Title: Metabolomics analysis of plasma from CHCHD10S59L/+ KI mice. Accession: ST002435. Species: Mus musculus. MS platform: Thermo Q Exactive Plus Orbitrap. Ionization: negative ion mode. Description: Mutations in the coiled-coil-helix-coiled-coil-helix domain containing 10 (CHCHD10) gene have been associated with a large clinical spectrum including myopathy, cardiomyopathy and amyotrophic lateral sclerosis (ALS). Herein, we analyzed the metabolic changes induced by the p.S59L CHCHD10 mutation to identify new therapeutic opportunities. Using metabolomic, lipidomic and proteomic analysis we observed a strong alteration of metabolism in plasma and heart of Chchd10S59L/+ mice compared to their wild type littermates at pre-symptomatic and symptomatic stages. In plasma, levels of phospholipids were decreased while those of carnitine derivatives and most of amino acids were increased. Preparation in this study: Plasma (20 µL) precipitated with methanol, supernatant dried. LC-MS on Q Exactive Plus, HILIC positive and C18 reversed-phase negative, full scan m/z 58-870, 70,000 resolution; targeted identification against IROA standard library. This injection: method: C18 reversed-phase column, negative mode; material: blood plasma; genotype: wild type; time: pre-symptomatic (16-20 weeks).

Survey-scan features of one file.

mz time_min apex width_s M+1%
636.949 0.79 9.4e5 2 17
547.907 0.79 9.1e5 2 9
463.945 0.79 7.9e5 2 -
615.894 0.79 7.7e5 2 -
584.935 0.79 7.5e5 2 15
229.023 0.79 7.1e5 3 -
631.868 0.79 6.7e5 2 -
448.960 0.79 6.1e5 2 -
683.882 0.79 5.1e5 2 -
495.893 0.79 4.8e5 2 -
297.011 0.79 4.6e5 2 -
620.975 0.79 4.6e5 2 -
599.920 0.79 3.9e5 2 -
647.842 0.79 3.4e5 2 -
668.896 0.79 3.3e5 2 -
751.870 0.79 3.2e5 2 -
473.962 0.79 2.5e5 2 49
667.908 0.79 2.5e5 2 -
579.854 0.79 2.4e5 2 -
511.867 0.79 1.9e5 2 -
511.995 0.79 1.9e5 2 -
411.931 0.80 1.3e6 3 -
259.982 0.80 1.3e6 3 -
364.998 0.80 1.3e6 2 10
427.905 0.80 5.9e5 2 -
292.059 0.80 4.4e5 2 -
767.844 0.80 3.4e5 2 -
715.836 0.80 3.0e5 5 -
359.918 0.80 2.8e5 3 -
360.046 0.80 2.5e5 2 -
428.034 0.80 2.5e5 2 -
313.113 0.80 2.5e5 2 -
337.988 0.80 2.3e5 3 -
647.970 0.80 1.8e5 1 -
207.968 0.80 5.9e5 3 -
236.015 0.80 5.3e5 3 -
322.013 0.80 4.4e5 2 -
275.956 0.80 3.9e5 3 -
254.026 0.80 3.9e5 2 -
380.972 0.80 3.4e5 2 -
390.001 0.80 3.0e5 2 -
405.975 0.80 2.4e5 2 -
444.007 0.80 2.2e5 2 -
214.033 0.80 2.1e5 4 -
371.991 0.80 1.9e5 2 -
59.012 0.81 1.3e6 1 -
310.064 0.81 3.2e5 2 -
304.003 0.81 3.1e5 2 -
242.075 0.81 8.2e5 2 -
168.027 0.81 4.8e5 2 -
373.949 0.81 3.5e5 3 -
79.956 0.81 2.9e5 2 -
441.936 0.81 2.6e5 3 -
309.023 0.82 5.2e5 2 -
357.975 0.82 5.0e5 2 -
417.986 0.82 4.6e5 2 -
485.974 0.82 3.2e5 1 -
378.051 0.82 2.5e5 2 -
361.037 0.82 2.2e5 1 -
509.923 0.82 2.2e5 2 -
590.025 0.82 2.0e5 2 -
334.025 0.82 6.9e5 2 -
402.012 0.82 4.6e5 1 -
349.999 0.82 3.9e5 1 -
438.076 0.82 3.6e5 3 -
454.051 0.82 2.2e5 2 -
469.999 0.82 2.1e5 1 -
433.960 0.82 2.1e5 1 -
78.958 0.83 1.3e6 1 -
322.914 0.83 1.1e6 2 -
95.013 0.83 1.0e6 3 -
266.037 0.83 7.0e5 2 -
406.876 0.83 5.7e5 2 -
214.023 0.83 4.0e5 2 -
474.863 0.83 3.9e5 2 -
422.850 0.83 3.3e5 2 -
232.026 0.83 3.2e5 2 -
506.064 0.83 2.6e5 2 -
385.996 0.83 2.3e5 2 -
112.050 0.83 2.3e5 2 -
333.936 0.83 2.2e5 2 -
490.837 0.83 2.1e5 2 -
542.851 0.83 1.8e5 2 -
370.089 0.83 8.7e5 3 -
271.004 0.83 3.8e5 3 -
79.956 0.83 3.6e5 1 -
354.862 0.83 3.3e5 4 -
156.027 0.83 2.9e5 3 -
277.059 0.83 2.7e5 2 -
184.915 0.83 1.9e5 4 -
223.003 0.83 1.8e5 3 -
338.888 0.83 9.1e5 3 -
58.005 0.83 5.0e5 3 -
390.902 0.83 4.8e5 2 -
329.011 0.83 4.2e5 3 -
318.009 0.83 4.2e5 2 -
333.009 0.83 3.0e5 2 -
349.095 0.83 1.9e5 2 -
270.901 0.84 1.3e6 2 -
359.120 0.84 1.0e6 3 -
